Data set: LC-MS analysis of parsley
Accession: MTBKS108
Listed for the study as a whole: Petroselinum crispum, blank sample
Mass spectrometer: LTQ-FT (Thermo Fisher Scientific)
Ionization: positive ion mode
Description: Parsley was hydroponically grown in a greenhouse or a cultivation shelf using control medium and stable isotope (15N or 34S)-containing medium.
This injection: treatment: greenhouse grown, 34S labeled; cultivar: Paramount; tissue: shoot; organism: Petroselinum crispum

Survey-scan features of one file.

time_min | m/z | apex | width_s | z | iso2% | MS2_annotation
40.80 | 389.217 | 8.9e5 | 13 | 1 | 1 |
40.83 | 328.197 | 1.8e5 | 14 | 1 | - |
40.89 | 363.165 | 4.4e5 | 14 | 1 | - |
40.89 | 380.192 | 1.8e5 | 14 | 1 | - |
40.89 | 419.250 | 1.5e5 | 7 | 1 | 3 |
40.94 | 652.375 | 7.1e5 | 12 | 1 | 4 |
40.97 | 418.246 | 2.6e6 | 14 | 1 | 2 |
40.97 | 813.208 | 5.8e5 | 11 | 1 | 9 |
40.97 | 446.278 | 3.6e5 | 14 | 1 | 2 |
40.97 | 365.199 | 3.0e5 | 13 | 1 | - |
40.97 | 432.187 | 2.0e5 | 14 | 1 | - |
41.07 | 490.286 | 7.1e5 | 15 | 1 | 2 |
41.13 | 465.233 | 1.3e5 | 14 | 1 | - |
41.16 | 813.171 | 6.3e5 | 14 | 1 | 8 |
41.16 | 482.260 | 2.1e5 | 16 | 1 | - |
41.19 | 458.260 | 1.6e5 | 12 | 1 | - |
41.32 | 430.134 | 3.9e5 | 17 | 1 | 2 |
41.32 | 413.108 | 3.4e5 | 17 | 1 | 1 |
41.35 | 520.332 | 9.7e5 | 13 | 1 | 2 |
41.38 | 503.306 | 1.2e5 | 13 | 1 | - |
41.44 | 517.228 | 1.5e5 | 13 | 1 | 3 |
41.47 | 358.243 | 1.2e6 | 15 | 1 | 1 |
41.47 | 341.217 | 2.1e5 | 15 | 1 | - |
41.51 | 434.202 | 7.2e5 | 13 | 1 | 1 |
41.60 | 465.233 | 1.4e5 | 14 | 1 | - |
41.63 | 432.226 | 7.5e5 | 14 | 1 | 3 |
41.63 | 460.257 | 1.5e5 | 16 | 1 | - |
41.67 | 480.244 | 6.2e5 | 14 | 1 | 2 |
41.73 | 476.306 | 3.5e5 | 12 | 1 | 1 |
41.73 | 458.223 | 1.3e5 | 14 | 1 | - |
41.77 | 696.401 | 4.6e5 | 12 | 1 | 5 |
41.90 | 681.167 | 2.1e5 | 13 | 1 | 6 |
41.96 | 373.113 | 1.7e5 | 19 | 1 | - |
41.99 | 462.272 | 3.2e6 | 13 | 1 | 2 |
41.99 | 490.304 | 2.5e5 | 13 | 1 | 2 |
42.02 | 611.161 | 6.7e5 | 14 | 1 | 5 | C27H31O16+
42.02 | 409.225 | 2.7e5 | 13 | 1 | 3 |
42.05 | 534.312 | 3.9e5 | 16 | 1 | 3 |
42.12 | 536.198 | 1.9e5 | 19 | 1 | 4 |
42.15 | 482.259 | 4.4e5 | 13 | 1 | 2 |
42.24 | 564.359 | 5.2e5 | 13 | 1 | 3 |
42.34 | 372.223 | 1.0e6 | 18 | 1 | 1 |
42.37 | 478.228 | 2.1e5 | 14 | 1 | - |
42.37 | 711.177 | 1.5e5 | 12 | 1 | 9 |
42.41 | 599.196 | 1.8e6 | 14 | 1 | 4 |
42.51 | 436.218 | 3.8e5 | 17 | 1 | 2 |
42.51 | 608.219 | 1.6e5 | 15 | 1 | - |
42.54 | 344.134 | 2.2e6 | 19 | 1 | 1 |
42.57 | 670.235 | 2.4e5 | 21 | 1 | 6 |
42.57 | 740.428 | 1.3e5 | 13 | 1 | - |
42.63 | 504.284 | 1.7e5 | 14 | 1 | - |
42.63 | 473.202 | 1.6e5 | 16 | 1 | - |
42.66 | 476.252 | 2.1e6 | 14 | 1 | 2 |
42.66 | 441.215 | 1.6e5 | 14 | 1 | - |
42.69 | 609.145 | 5.5e5 | 12 | 1 | 4 |
42.72 | 520.333 | 2.4e5 | 12 | 1 | 2 |
42.74 | 385.243 | 2.5e5 | 14 | 1 | - |
42.77 | 402.269 | 1.7e6 | 14 | 1 | 1 |
42.80 | 522.291 | 1.5e5 | 11 | 1 | 4 |
42.90 | 506.298 | 2.8e6 | 14 | 1 | 2 |
42.90 | 453.252 | 2.2e5 | 14 | 1 | - |
42.90 | 534.331 | 1.4e5 | 14 | 1 | - |
42.93 | 430.134 | 5.4e5 | 20 | 1 | 2 |
42.93 | 578.339 | 2.4e5 | 14 | 1 | 3 |
43.06 | 690.240 | 5.0e5 | 12 | 1 | - |
43.06 | 608.386 | 3.8e5 | 12 | 1 | 4 |
43.06 | 484.275 | 3.7e5 | 14 | 1 | 2 |
43.10 | 549.254 | 1.2e6 | 14 | 1 | 3 |
43.10 | 727.208 | 2.2e5 | 22 | 1 | 7 |
43.23 | 480.244 | 2.6e5 | 38 | 1 | 2 |
43.30 | 611.161 | 1.8e5 | 14 | 1 | 5 |
43.34 | 690.240 | 4.8e5 | 12 | 1 | 7 |
43.37 | 522.291 | 1.6e5 | 17 | 1 | 4 |
43.40 | 503.191 | 2.0e6 | 15 | 1 | 2 |
43.40 | 608.219 | 5.3e5 | 15 | 1 | - |
43.40 | 538.228 | 4.6e5 | 15 | 1 | 3 |
43.46 | 734.230 | 1.6e5 | 13 | 1 | 8 |
43.52 | 520.278 | 1.4e6 | 14 | 1 | 2 |
43.55 | 485.242 | 1.4e5 | 14 | 1 | - |
43.61 | 416.248 | 2.5e6 | 17 | 1 | 1 |
43.61 | 564.359 | 2.6e5 | 13 | 1 | - |
43.64 | 488.176 | 5.8e5 | 20 | 1 | 2 |
43.64 | 471.150 | 3.8e5 | 18 | 1 | 2 |
43.64 | 399.223 | 2.4e5 | 17 | 1 | - |
43.64 | 841.352 | 1.3e5 | 13 | 1 | 11 |
43.67 | 467.285 | 1.6e5 | 13 | 1 | - |
43.70 | 550.325 | 2.6e6 | 11 | 1 | 2 |
43.70 | 497.278 | 2.5e5 | 11 | 1 | 3 |
43.70 | 578.357 | 1.2e5 | 13 | 1 | - |
43.87 | 446.295 | 3.2e6 | 14 | 1 | 1 |
43.87 | 697.198 | 4.3e5 | 14 | 1 | 6 |
43.87 | 429.269 | 3.7e5 | 14 | 1 | - |
44.08 | 503.248 | 7.6e5 | 14 | 1 | 2 |
44.08 | 371.206 | 3.4e5 | 14 | 1 | - |
44.11 | 434.202 | 1.4e5 | 20 | 1 | - |
44.18 | 499.181 | 3.2e5 | 16 | 1 | 3 |
44.18 | 516.208 | 2.2e5 | 16 | 1 | 3 |
44.21 | 503.191 | 1.5e5 | 14 | 1 | 2 |
44.24 | 374.144 | 2.4e5 | 17 | 1 | - |
44.30 | 467.285 | 4.6e5 | 13 | 1 | 2 |
44.33 | 564.304 | 8.6e5 | 13 | 1 | 3 |
44.33 | 345.083 | 1.7e5 | 19 | 1 | - |
44.40 | 581.150 | 2.9e5 | 13 | 1 | 4 |
44.40 | 608.386 | 2.2e5 | 13 | 1 | 5 |
44.43 | 594.351 | 2.3e6 | 12 | 1 | 3 |
44.43 | 541.304 | 1.3e5 | 13 | 1 | - |
44.50 | 404.191 | 4.5e5 | 15 | 1 | 2 |
44.65 | 388.236 | 6.9e5 | 15 | 1 | 2 |
44.72 | 460.275 | 2.3e6 | 16 | 1 | 1 |
44.72 | 436.218 | 2.5e5 | 22 | 1 | - |
44.72 | 443.249 | 2.3e5 | 16 | 1 | - |
44.78 | 694.220 | 4.4e5 | 16 | 1 | 6 |
44.81 | 490.321 | 3.4e6 | 14 | 1 | 1 |
44.81 | 473.296 | 3.7e5 | 14 | 1 | 1 |
44.84 | 787.209 | 6.1e5 | 14 | 1 | 9 |
44.84 | 817.220 | 1.6e5 | 14 | 1 | 9 |
44.98 | 505.264 | 3.3e6 | 14 | 1 | 2 |
44.98 | 373.222 | 6.7e5 | 14 | 1 | 1 |
45.07 | 813.209 | 3.3e5 | 44 | - | - |
45.11 | 638.377 | 1.2e6 | 14 | 1 | 3 |
45.11 | 608.331 | 6.8e5 | 14 | 1 | 3 |
45.11 | 652.412 | 1.3e5 | 14 | 1 | - |
45.21 | 433.113 | 5.6e5 | 14 | 1 | 2 |
45.21 | 847.230 | 2.1e5 | 24 | 1 | 11 |
45.24 | 817.218 | 4.7e5 | 22 | 1 | 10 |
45.24 | 414.233 | 1.6e5 | 14 | 1 | - |
45.31 | 567.171 | 2.0e5 | 14 | 1 | - |
45.34 | 695.145 | 9.6e5 | 14 | 1 | 5 |
45.47 | 450.197 | 4.4e5 | 13 | 1 | - |
45.47 | 467.285 | 1.2e5 | 13 | 1 | - |
45.50 | 433.170 | 5.9e5 | 15 | 1 | 1 |
45.53 | 845.272 | 3.3e5 | 14 | 1 | 10 |
45.53 | 681.225 | 2.1e5 | 11 | 1 | - |
45.56 | 430.134 | 1.6e6 | 20 | 1 | 2 |
45.56 | 635.255 | 2.2e5 | 16 | 1 | 8 |
45.59 | 842.236 | 3.0e5 | 16 | 1 | 13 |
45.59 | 497.114 | 2.4e5 | 14 | 1 | - |
45.62 | 432.262 | 2.1e6 | 14 | 1 | 2 |
45.62 | 697.162 | 7.0e5 | 13 | 1 | 6 |
45.62 | 413.108 | 6.1e5 | 20 | 1 | - |
45.62 | 825.210 | 4.0e5 | 16 | 1 | 13 |
45.62 | 460.294 | 1.2e5 | 16 | 1 | - |
45.62 | 661.162 | 1.2e5 | 14 | 1 | 7 |
45.65 | 471.149 | 2.6e6 | 16 | 1 | 2 |
45.65 | 900.279 | 4.3e5 | 16 | 1 | 11 |
45.65 | 667.152 | 4.0e5 | 14 | 1 | 5 |
45.65 | 883.252 | 3.4e5 | 14 | 1 | 12 |
45.65 | 555.156 | 2.7e5 | 14 | 1 | - |
45.65 | 397.226 | 2.1e5 | 14 | 1 | - |
45.68 | 488.176 | 2.8e6 | 16 | 1 | 2 |
45.68 | 534.348 | 2.0e6 | 14 | 1 | 2 |
45.68 | 307.102 | 1.3e6 | 16 | 1 | - |
45.68 | 504.302 | 7.0e5 | 16 | 1 | 3 |
45.68 | 719.204 | 3.1e5 | 14 | 1 | 9 |
45.68 | 613.198 | 2.5e5 | 13 | 1 | - |
45.68 | 941.295 | 2.5e5 | 13 | 1 | 12 |
45.68 | 517.323 | 2.4e5 | 14 | 1 | - |
45.68 | 348.129 | 1.9e5 | 16 | 1 | - |
45.68 | 325.113 | 1.7e5 | 16 | 1 | - |
45.71 | 777.247 | 3.0e5 | 13 | 1 | 8 |
45.71 | 682.405 | 2.8e5 | 14 | 1 | 6 |
45.71 | 958.321 | 2.8e5 | 14 | 1 | 15 |
45.74 | 652.358 | 4.1e5 | 13 | 1 | 5 |
45.77 | 1035.301 | 3.7e5 | 9 | 1 | 16 |
45.77 | 977.259 | 2.3e5 | 9 | 1 | 14 |
45.83 | 565.142 | 5.3e5 | 33 | - | - |
45.93 | 565.154 | 2.6e7 | 27 | 1 | 4 |
45.93 | 566.145 | 2.3e5 | 27 | 1 | - |
46.00 | 433.171 | 3.1e5 | 20 | 1 | 2 |
46.09 | 1129.303 | 2.5e6 | 29 | 1 | 18 |
46.13 | 1129.242 | 1.2e5 | 31 | 1 | 17 |
46.26 | 726.432 | 1.4e5 | 13 | 1 | 7 |
46.32 | 696.384 | 3.5e5 | 12 | 1 | 6 |
46.32 | 993.290 | 1.4e5 | 16 | 1 | 15 |
46.38 | 446.166 | 5.5e5 | 16 | 1 | 1 |
46.38 | 429.139 | 5.2e5 | 16 | 1 | 2 |
46.40 | 578.374 | 1.7e6 | 13 | 1 | 3 |
46.43 | 561.349 | 1.4e5 | 15 | 1 | - |
46.50 | 476.288 | 5.0e6 | 13 | 1 | 2 |
46.50 | 441.252 | 4.0e5 | 13 | 1 | 3 |
46.50 | 1159.317 | 2.9e5 | 21 | 1 | 21 |
46.50 | 548.329 | 1.9e5 | 17 | 1 | - |
46.50 | 504.321 | 1.3e5 | 15 | 1 | - |
46.56 | 595.165 | 5.8e6 | 14 | 1 | 4 |
46.56 | 1189.329 | 5.3e5 | 12 | 1 | 18 |
46.56 | 449.108 | 2.6e5 | 16 | 1 | - |
46.73 | 488.177 | 1.6e5 | 18 | 1 | - |
46.80 | 667.150 | 1.1e6 | 12 | 1 | 6 |
46.83 | 697.162 | 2.4e5 | 15 | 1 | 6 |
46.90 | 740.411 | 1.9e5 | 14 | 1 | 6 |
47.00 | 595.165 | 1.0e7 | 21 | 1 | 4 |
47.00 | 1189.325 | 1.4e6 | 17 | 1 | 18 |
47.12 | 622.401 | 1.1e6 | 13 | 1 | 3 |
47.22 | 520.314 | 4.9e6 | 13 | 1 | 2 |
47.22 | 485.278 | 5.2e5 | 13 | 1 | 3 |
47.22 | 597.182 | 1.3e5 | 9 | 1 | - |
47.24 | 373.222 | 1.9e5 | 13 | 1 | - |
47.24 | 520.303 | 1.3e5 | 17 | 1 | 5 |
47.24 | 592.355 | 1.2e5 | 17 | 1 | 4 |
47.27 | 438.234 | 3.1e5 | 15 | 1 | - |
47.27 | 510.255 | 1.2e5 | 17 | 1 | - |
47.44 | 651.154 | 7.6e6 | 17 | 1 | 5 |
47.44 | 1301.309 | 2.5e5 | 13 | 1 | 25 |
47.71 | 666.427 | 4.1e5 | 13 | 1 | 5 |
47.77 | 900.380 | 1.4e5 | 11 | 1 | 11 |
47.83 | 433.112 | 1.8e6 | 14 | 1 | 1 |
47.88 | 564.340 | 5.1e6 | 13 | 1 | 2 |
47.88 | 529.304 | 4.5e5 | 15 | 1 | 3 |
47.88 | 585.271 | 1.2e5 | 13 | 1 | 10 |
47.91 | 679.299 | 2.5e5 | 15 | 1 | 6 |
48.09 | 1301.311 | 1.4e6 | 47 | 1 | 29 |
48.21 | 646.244 | 1.7e5 | 18 | - | - |
48.21 | 656.139 | 1.6e5 | 16 | - | - |
48.27 | 651.136 | 1.4e6 | 33 | 1 | 10 |
48.27 | 581.585 | 1.3e5 | 22 | - | - |
48.30 | 651.154 | 7.4e7 | 25 | 1 | 6 |
48.30 | 710.457 | 1.3e5 | 15 | 1 | - |
48.45 | 490.193 | 2.1e5 | 18 | 1 | - |
48.51 | 608.368 | 3.1e6 | 13 | 1 | 3 |
48.51 | 636.401 | 1.2e5 | 13 | 1 | - |
48.54 | 573.332 | 2.4e5 | 15 | 1 | - |
48.64 | 598.230 | 2.9e5 | 24 | 1 | 6 |
48.80 | 1331.321 | 4.8e5 | 21 | 1 | 25 |
48.91 | 434.203 | 1.9e5 | 17 | 1 | - |
49.05 | 652.393 | 2.3e6 | 13 | 1 | 4 |
49.05 | 627.324 | 1.4e5 | 18 | - | - |
49.05 | 457.208 | 1.4e5 | 14 | 1 | - |
49.08 | 617.358 | 2.0e5 | 13 | 1 | - |
49.11 | 1362.334 | 6.3e5 | 43 | - | - |
49.18 | 682.150 | 3.9e5 | 20 | 1 | - |
49.24 | 681.165 | 2.3e7 | 39 | 1 | 6 |
49.26 | 681.179 | 1.2e5 | 12 | - | - |
49.29 | 1361.330 | 1.0e6 | 43 | - | - |
49.29 | 681.146 | 7.0e5 | 39 | - | - |
49.32 | 1363.339 | 3.2e5 | 31 | 1 | 10 |
49.35 | 551.141 | 1.7e5 | 16 | 1 | - |
49.38 | 679.297 | 3.2e6 | 14 | 1 | 6 |
49.38 | 446.166 | 1.1e6 | 19 | 1 | 2 |
49.38 | 429.140 | 4.0e5 | 17 | 1 | - |
49.38 | 411.129 | 1.4e5 | 17 | 1 | - |
49.41 | 1109.303 | 1.6e5 | 17 | 1 | 17 |
49.58 | 696.419 | 1.4e6 | 13 | 1 | 4 |
49.61 | 651.155 | 2.2e6 | 59 | 1 | 5 |
49.67 | 1417.322 | 1.2e5 | 14 | 1 | 30 |
49.78 | 737.131 | 2.1e5 | 22 | 1 | 12 |
49.78 | 1473.313 | 1.6e5 | 14 | 1 | 34 |
49.82 | 737.155 | 9.3e6 | 20 | 1 | 7 |
49.91 | 459.223 | 3.4e5 | 16 | 1 | 2 |
49.95 | 665.208 | 5.9e5 | 14 | 1 | 6 |
50.01 | 740.446 | 5.8e5 | 14 | 1 | 6 |
50.01 | 823.231 | 1.7e5 | 16 | 1 | 11 |
50.15 | 466.265 | 3.8e5 | 17 | 1 | 2 |
50.23 | 713.324 | 2.4e5 | 19 | 1 | 8 |
50.23 | 730.351 | 1.2e5 | 19 | 1 | 7 |
50.29 | 609.182 | 1.9e5 | 13 | 1 | 5 |
50.46 | 784.474 | 1.9e5 | 15 | 1 | 7 |
50.53 | 519.112 | 1.3e7 | 21 | 1 | 3 |
50.53 | 1037.221 | 6.0e5 | 17 | 1 | 15 |
50.53 | 1255.266 | 1.4e5 | 21 | 1 | 28 |
50.63 | 767.167 | 2.5e5 | 36 | 1 | 8 |
50.80 | 466.265 | 1.7e5 | 14 | 1 | - |
51.06 | 737.193 | 3.6e5 | 16 | 1 | 8 |
51.10 | 1067.233 | 1.4e5 | 17 | 1 | 18 |
51.13 | 549.123 | 5.4e6 | 34 | 1 | 3 |
51.17 | 679.188 | 2.2e5 | 19 | 1 | 5 |
51.24 | 677.282 | 3.1e5 | 13 | 1 | 7 |
51.45 | 1097.244 | 1.8e5 | 30 | 1 | 22 |
51.48 | 549.160 | 1.7e5 | 13 | 1 | - |
51.56 | 610.234 | 3.1e5 | 15 | 1 | 4 |
51.74 | 460.181 | 2.8e5 | 17 | 1 | 1 |
51.74 | 857.214 | 1.6e5 | 15 | 1 | 12 |
52.11 | 466.264 | 6.2e5 | 26 | 1 | - |
52.14 | 607.165 | 1.5e6 | 14 | 1 | 4 |
52.17 | 751.206 | 2.2e6 | 16 | 1 | 6 |
52.17 | 693.166 | 7.1e5 | 16 | 1 | 6 |
52.28 | 442.265 | 1.6e5 | 14 | 1 | - |
52.42 | 721.233 | 6.3e5 | 14 | 1 | 7 |
52.49 | 695.180 | 1.6e6 | 14 | 1 | 5 |
52.59 | 416.192 | 1.3e5 | 15 | 1 | - |
52.77 | 827.203 | 1.8e5 | 15 | 1 | 10 |
53.02 | 797.191 | 4.8e5 | 15 | 1 | 9 |
53.34 | 466.264 | 2.2e5 | 13 | 1 | 2 |
53.71 | 635.159 | 1.8e6 | 17 | 1 | 4 |
54.21 | 655.165 | 6.6e5 | 13 | 1 | 6 |
54.35 | 807.232 | 1.7e6 | 15 | 1 | 8 |
54.84 | 625.154 | 2.0e6 | 15 | 1 | 4 |
54.84 | 642.182 | 2.5e5 | 15 | 1 | 6 |
54.98 | 309.097 | 1.2e5 | 20 | 1 | - |
55.01 | 490.171 | 2.2e5 | 20 | 1 | 2 |
55.57 | 655.166 | 1.6e5 | 15 | 1 | 5 |
55.57 | 951.351 | 1.2e5 | 19 | 1 | 16 |
55.64 | 634.213 | 6.8e5 | 21 | 1 | 4 |
55.68 | 617.186 | 9.0e5 | 21 | 1 | 4 |
55.68 | 453.139 | 3.4e5 | 21 | 1 | 2 |
55.82 | 1117.286 | 2.9e5 | 22 | 1 | 22 |
55.86 | 559.144 | 2.9e6 | 26 | 1 | 3 |
55.86 | 395.097 | 9.8e5 | 24 | 1 | 1 |
55.86 | 1134.312 | 2.7e5 | 22 | 1 | 21 |
55.89 | 576.170 | 2.0e6 | 26 | 1 | 3 |
56.07 | 490.171 | 1.7e5 | 17 | 1 | 2 |
56.51 | 634.212 | 4.1e6 | 23 | 1 | 5 |
56.54 | 1250.398 | 7.2e5 | 19 | 1 | 25 |
56.54 | 680.303 | 1.7e5 | 15 | 1 | 7 |
56.54 | 435.129 | 1.3e5 | 21 | 1 | - |
56.57 | 453.139 | 5.2e6 | 21 | 1 | 1 |
56.57 | 617.186 | 4.1e6 | 23 | 1 | 4 |
56.57 | 471.150 | 1.9e6 | 21 | 1 | 2 |
56.57 | 1069.322 | 7.5e5 | 15 | 1 | 17 |
56.57 | 1233.371 | 7.3e5 | 19 | 1 | 26 |
56.57 | 905.274 | 6.8e5 | 15 | 1 | 12 |
56.57 | 721.199 | 3.8e5 | 17 | 1 | 6 |
56.57 | 634.195 | 1.3e5 | 23 | 1 | 9 |
56.57 | 649.214 | 1.3e5 | 17 | 1 | 8 |
56.71 | 1175.328 | 5.8e5 | 12 | 1 | 22 |
56.71 | 847.232 | 4.7e5 | 12 | 1 | 10 |
56.71 | 1192.356 | 4.4e5 | 14 | 1 | 22 |
56.71 | 1011.280 | 3.6e5 | 12 | 1 | 19 |
56.90 | 436.124 | 2.6e5 | 32 | - | - |
56.93 | 789.187 | 2.2e6 | 27 | 1 | 8 |
56.93 | 413.108 | 1.8e6 | 32 | 1 | 2 |
56.93 | 807.200 | 3.6e5 | 27 | 1 | - |
56.97 | 395.097 | 7.3e6 | 29 | 1 | 1 |
56.97 | 953.237 | 7.0e5 | 27 | 1 | 16 |
56.97 | 559.131 | 1.7e5 | 32 | 1 | 3 |
56.97 | 541.135 | 1.4e5 | 25 | 1 | - |
57.00 | 559.144 | 4.8e6 | 32 | 1 | 3 |
57.00 | 576.171 | 3.4e6 | 38 | 1 | 3 |
57.00 | 1117.282 | 2.4e6 | 27 | 1 | 18 |
57.04 | 1183.282 | 1.5e5 | 24 | - | - |
57.14 | 1134.311 | 1.2e6 | 32 | 1 | 20 |
57.44 | 833.250 | 3.3e5 | 15 | 1 | 11 |
57.48 | 473.144 | 1.4e5 | 17 | 1 | 2 |
58.43 | 305.102 | 2.9e5 | 19 | 1 | 1 |
58.50 | 490.171 | 1.9e5 | 19 | 1 | 3 |
58.64 | 735.211 | 1.1e6 | 17 | 1 | 7 |
58.83 | 559.144 | 1.8e5 | 24 | 1 | 4 |
59.38 | 735.213 | 1.4e5 | 18 | 1 | 8 |
59.75 | 983.318 | 1.2e5 | 13 | 1 | 17 |
59.83 | 559.144 | 3.3e5 | 24 | 1 | 4 |
59.83 | 576.171 | 2.9e5 | 24 | 1 | 4 |
62.69 | 1112.121 | 1.3e5 | 81 | 2 | - |
62.73 | 1112.371 | 2.0e5 | 83 | 2 | - |
62.93 | 1148.890 | 1.2e5 | 99 | - | - |
64.22 | 928.462 | 2.5e5 | 14 | 1 | 12 |
64.42 | 316.284 | 2.0e5 | 15 | 1 | - |
65.50 | 666.369 | 2.0e5 | 16 | 1 | 5 |
68.17 | 490.286 | 2.0e5 | 19 | 1 | 6 |
68.21 | 446.260 | 1.9e5 | 19 | 1 | 6 |
70.33 | 552.254 | 2.0e5 | 15 | 1 | 3 |
70.41 | 1092.315 | 2.0e5 | 22 | 1 | - |
70.41 | 1092.065 | 1.4e5 | 24 | 2 | - |
71.69 | 247.060 | 1.2e5 | 26 | 1 | - |
71.83 | 217.049 | 3.5e5 | 11 | 1 | 1 |
72.02 | 217.049 | 4.1e5 | 15 | 1 | 1 |
72.05 | 694.400 | 5.2e5 | 17 | 1 | 6 |
72.05 | 677.373 | 2.8e5 | 17 | 1 | 7 |
72.66 | 599.409 | 3.6e5 | 22 | 1 | 7 |
72.87 | 404.206 | 6.9e5 | 23 | 1 | 2 |
72.87 | 387.180 | 6.1e5 | 21 | 1 | 2 |
72.87 | 790.379 | 3.9e5 | 21 | 1 | 11 |
72.91 | 811.309 | 2.0e5 | 23 | 1 | 9 |
73.25 | 504.316 | 6.6e5 | 16 | 1 | 2 |
73.25 | 325.237 | 1.3e5 | 18 | 1 | - |
73.28 | 253.086 | 1.2e6 | 8 | - | - |
73.28 | 469.279 | 2.8e5 | 18 | 1 | 2 |
73.28 | 615.404 | 1.4e5 | 26 | 1 | 8 |
73.28 | 487.290 | 1.4e5 | 20 | 1 | 3 |
73.51 | 253.085 | 8.1e6 | 22 | 1 | 1 |
73.54 | 505.164 | 1.4e6 | 18 | 1 | 5 |
73.81 | 253.086 | 1.7e6 | 10 | - | - |
73.88 | 768.459 | 1.3e5 | 18 | 1 | 6 |
74.13 | 724.432 | 3.0e5 | 17 | 1 | 5 |
74.37 | 259.180 | 1.9e5 | 21 | 1 | 2 |
74.44 | 680.405 | 5.8e5 | 19 | 1 | 5 |
74.69 | 636.379 | 9.7e5 | 20 | 1 | 4 |
74.87 | 476.277 | 1.8e5 | 19 | 1 | 2 |
75.05 | 592.353 | 1.1e6 | 21 | 1 | 4 |
75.40 | 548.327 | 1.3e6 | 18 | 1 | 5 |
75.57 | 317.102 | 2.1e5 | 22 | 1 | 2 |
75.74 | 573.175 | 2.8e5 | 22 | 1 | 6 |
75.74 | 287.095 | 1.2e5 | 26 | 1 | 45 |
75.77 | 287.091 | 9.0e6 | 20 | 1 | 1 |
75.80 | 504.301 | 1.0e6 | 22 | 1 | 6 |
75.87 | 746.281 | 1.7e5 | 16 | 1 | 13 |
75.93 | 660.395 | 1.5e5 | 50 | 1 | 8 |
76.23 | 460.275 | 1.2e6 | 18 | 1 | 5 |
76.36 | 220.169 | 4.2e5 | 8 | 1 | - |
76.43 | 221.173 | 1.2e5 | 8 | - | - |
76.59 | 518.324 | 3.1e5 | 20 | 1 | 3 |
76.62 | 220.169 | 1.3e6 | 18 | 1 | 1 |
76.62 | 439.331 | 6.0e5 | 20 | 1 | 3 |
76.62 | 221.173 | 1.5e5 | 18 | 1 | - |
76.76 | 416.249 | 3.1e5 | 22 | 1 | 7 |
77.51 | 1470.090 | 1.6e5 | 24 | 1 | 4 |
77.51 | 1469.755 | 1.2e5 | 24 | - | - |
77.56 | 1102.817 | 5.1e5 | 22 | 1 | - |
77.56 | 1102.567 | 4.0e5 | 22 | 2 | - |
77.60 | 1103.319 | 2.7e5 | 22 | 1 | - |
77.64 | 1470.423 | 1.5e5 | 24 | 1 | - |
77.64 | 1102.318 | 1.3e5 | 24 | - | - |
